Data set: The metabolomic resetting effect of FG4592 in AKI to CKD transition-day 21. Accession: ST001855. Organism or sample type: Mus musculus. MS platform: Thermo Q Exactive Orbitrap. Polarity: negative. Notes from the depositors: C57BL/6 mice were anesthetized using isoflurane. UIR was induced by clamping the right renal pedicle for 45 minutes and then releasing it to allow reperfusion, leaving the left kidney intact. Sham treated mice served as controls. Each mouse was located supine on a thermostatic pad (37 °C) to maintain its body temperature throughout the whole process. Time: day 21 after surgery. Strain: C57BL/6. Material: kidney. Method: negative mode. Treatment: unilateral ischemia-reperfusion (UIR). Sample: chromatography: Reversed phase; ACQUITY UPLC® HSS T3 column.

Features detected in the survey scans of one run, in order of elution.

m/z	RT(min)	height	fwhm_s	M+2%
209.045	5.55	3.3e4	4	-
577.620	5.56	1.3e5	4	-
589.626	5.56	7.0e4	3	-
202.054	5.56	5.9e4	4	-
740.635	5.56	4.7e4	2	-
588.611	5.57	1.3e5	3	-
257.078	5.57	1.1e5	4	-
289.051	5.57	8.1e4	4	-
293.055	5.57	6.5e4	4	-
188.002	5.57	6.3e4	9	-
572.116	5.57	3.8e4	3	-
326.089	5.58	6.4e4	4	-
741.649	5.58	6.1e4	3	-
737.144	5.58	4.2e4	5	-
573.114	5.59	1.8e5	7	-
585.120	5.59	1.2e5	4	-
874.184	5.59	3.6e4	5	-
204.030	5.60	4.4e5	5	-
436.588	5.60	1.2e5	3	-
300.182	5.60	4.8e4	5	-
213.985	5.60	4.3e4	16	-
296.100	5.61	3.2e5	5	-
233.012	5.61	1.8e5	9	-
867.200	5.61	6.0e4	4	-
332.077	5.61	3.7e4	3	-
292.120	5.62	5.1e4	4	-
213.879	5.62	4.5e4	17	-
968.388	5.62	3.4e4	7	-
350.056	5.63	9.4e4	9	-
273.892	5.63	8.7e4	14	-
272.884	5.63	6.1e4	21	-
327.095	5.63	3.6e4	3	-
210.026	5.64	1.7e5	8	-
196.903	5.64	3.3e4	16	-
137.023	5.64	2.4e5	6	-
436.173	5.64	1.6e5	4	-
222.077	5.64	1.0e5	6	-
208.934	5.64	7.0e4	13	-
967.887	5.64	4.5e4	6	-
192.911	5.64	4.1e4	26	-
295.130	5.65	4.9e4	3	-
288.937	5.65	4.3e4	17	-
244.028	5.66	2.1e5	8	-
281.089	5.66	3.8e4	5	-
410.087	5.67	5.3e4	7	-
732.638	5.68	6.9e4	3	-
116.927	5.69	6.0e5	21	-
204.981	5.69	1.4e5	8	-
200.092	5.69	4.7e4	15	-
332.126	5.69	3.8e4	9	-
304.079	5.70	3.0e5	8	-
125.034	5.70	2.4e5	202	-
325.045	5.70	1.3e5	8	37
411.128	5.70	1.1e5	8	-
585.120	5.70	8.8e4	4	-
82.953	5.70	7.6e4	17	-
84.950	5.70	4.0e4	23	-
114.933	5.70	3.5e4	25	-
400.198	5.70	3.4e4	4	-
389.121	5.71	9.8e4	7	-
362.102	5.71	5.0e4	7	-
176.057	5.71	4.6e4	13	-
500.237	5.71	4.2e4	17	-
177.902	5.71	4.1e4	17	-
394.112	5.71	3.5e4	7	-
394.099	5.71	3.3e4	6	-
236.093	5.72	4.6e5	7	-
580.614	5.72	1.8e5	4	-
576.108	5.72	1.4e5	3	-
426.050	5.72	7.9e4	7	-
266.104	5.72	3.6e4	7	-
122.023	5.74	4.8e5	29	-
121.028	5.74	3.0e5	36	-
131.034	5.74	2.4e5	32	-
190.050	5.74	1.0e5	8	-
208.064	5.74	9.9e4	7	-
576.609	5.74	4.1e4	3	-
148.039	5.75	6.8e4	7	-
341.009	5.75	4.9e4	7	-
219.077	5.75	4.4e4	11	-
214.027	5.75	3.8e4	8	-
206.082	5.75	3.7e4	8	-
134.893	5.76	7.3e5	5	-
420.142	5.76	4.7e5	4	-
151.025	5.76	3.3e5	138	-
175.984	5.76	2.3e5	6	-
202.995	5.76	2.1e5	6	-
267.074	5.76	1.9e5	9	-
131.993	5.76	7.2e4	6	-
308.009	5.76	5.6e4	6	-
445.086	5.76	5.2e4	4	-
595.143	5.76	4.8e4	3	-
470.093	5.76	4.6e4	6	-
285.918	5.76	3.8e4	4	-
277.977	5.78	8.2e5	6	4
112.984	5.78	5.7e5	70	-
87.007	5.78	4.2e5	6	-
445.148	5.78	3.9e5	7	10
124.039	5.78	3.7e5	28	-
118.050	5.78	2.3e5	8	-
218.996	5.78	2.3e5	6	-
357.110	5.78	1.4e5	6	-
179.047	5.78	1.2e5	6	-
90.026	5.78	1.2e5	310	-
246.038	5.78	8.9e4	6	-
783.852	5.78	6.8e4	5	-
292.032	5.78	6.6e4	7	-
314.101	5.78	6.5e4	6	-
377.109	5.78	5.8e4	6	-
248.096	5.78	5.3e4	3	-
132.044	5.78	5.1e4	6	-
275.982	5.78	4.5e4	6	-
308.078	5.80	2.2e5	6	-
428.590	5.80	8.7e4	7	-
858.188	5.80	6.6e4	4	-
232.028	5.80	6.5e4	7	-
352.017	5.80	4.9e4	7	-
275.056	5.80	4.5e4	5	-
180.033	5.80	4.0e4	28	-
266.090	5.82	4.1e5	7	-
279.996	5.82	3.3e5	6	10
541.173	5.82	1.5e5	6	-
366.015	5.82	1.1e5	6	-
393.003	5.82	8.5e4	6	-
540.177	5.82	3.9e4	3	-
116.927	5.83	6.1e5	20	-
329.086	5.83	3.8e5	5	-
424.085	5.83	1.4e5	4	-
349.013	5.83	1.2e5	6	-
258.044	5.83	7.4e4	8	-
146.922	5.83	6.8e4	110	-
350.052	5.83	6.5e4	8	-
188.092	5.83	6.2e4	7	-
401.157	5.83	4.4e4	6	-
424.587	5.83	3.4e4	2	-
116.070	5.84	5.6e5	4	-
296.114	5.84	3.7e5	6	-
233.012	5.84	3.7e5	6	-
138.055	5.84	3.0e5	7	-
222.026	5.84	2.1e5	7	14
592.045	5.84	1.2e5	4	-
590.048	5.84	1.0e5	3	-
284.089	5.84	1.0e5	7	-
594.042	5.84	4.4e4	3	-
849.177	5.84	3.6e4	2	-
563.153	5.84	3.5e4	6	-
186.113	5.85	4.3e5	7	-
161.044	5.85	4.2e5	76	-
396.127	5.85	2.6e5	7	8
137.023	5.85	2.5e5	11	-
554.142	5.85	8.4e4	6	-
421.184	5.87	4.9e4	7	-
249.007	5.88	2.2e5	5	-
408.909	5.90	2.1e5	7	45
260.151	5.90	1.5e5	6	-
389.940	5.90	1.5e5	7	-
358.927	5.90	1.4e5	7	-
307.124	5.90	6.0e4	8	-
498.913	5.90	5.7e4	8	-
324.931	5.90	4.9e4	4	-
646.908	5.91	8.3e5	4	-
286.974	5.91	6.0e5	5	66
652.900	5.91	5.7e5	4	26
385.946	5.91	4.8e5	7	88
422.876	5.91	2.7e5	6	104
405.873	5.91	1.8e5	7	104
406.912	5.91	1.7e5	7	-
175.024	5.91	9.9e4	9	-
151.050	5.91	9.9e4	7	-
426.870	5.91	8.1e4	6	-
249.063	5.91	7.3e4	5	-
290.968	5.91	6.5e4	5	-
324.927	5.91	6.4e4	5	-
390.937	5.91	5.5e4	5	-
324.968	5.91	5.3e4	6	-
392.935	5.91	5.2e4	6	-
527.973	5.91	4.2e4	5	-
451.860	5.91	3.9e4	7	-
220.061	5.92	3.1e5	6	-
360.924	5.92	1.8e5	6	53
496.916	5.92	5.7e4	7	-
409.867	5.92	5.5e4	7	-
221.093	5.92	5.1e4	6	-
243.124	5.92	3.3e4	35	-
292.120	5.93	5.9e4	6	-
388.947	5.93	4.1e4	7	-
449.863	5.93	3.8e4	6	-
525.976	5.93	3.8e4	3	-
656.892	5.93	3.7e4	4	-
239.997	5.94	1.2e5	6	-
250.072	5.94	3.4e4	12	-
202.017	5.94	3.7e5	5	5
192.913	5.94	1.1e5	7	-
194.910	5.94	8.2e4	7	-
775.872	5.94	6.9e4	3	-
156.936	5.94	6.5e4	5	-
195.040	5.94	4.8e4	5	-
172.097	5.95	3.5e5	8	-
137.023	5.95	2.6e5	8	-
118.050	5.95	2.4e5	16	-
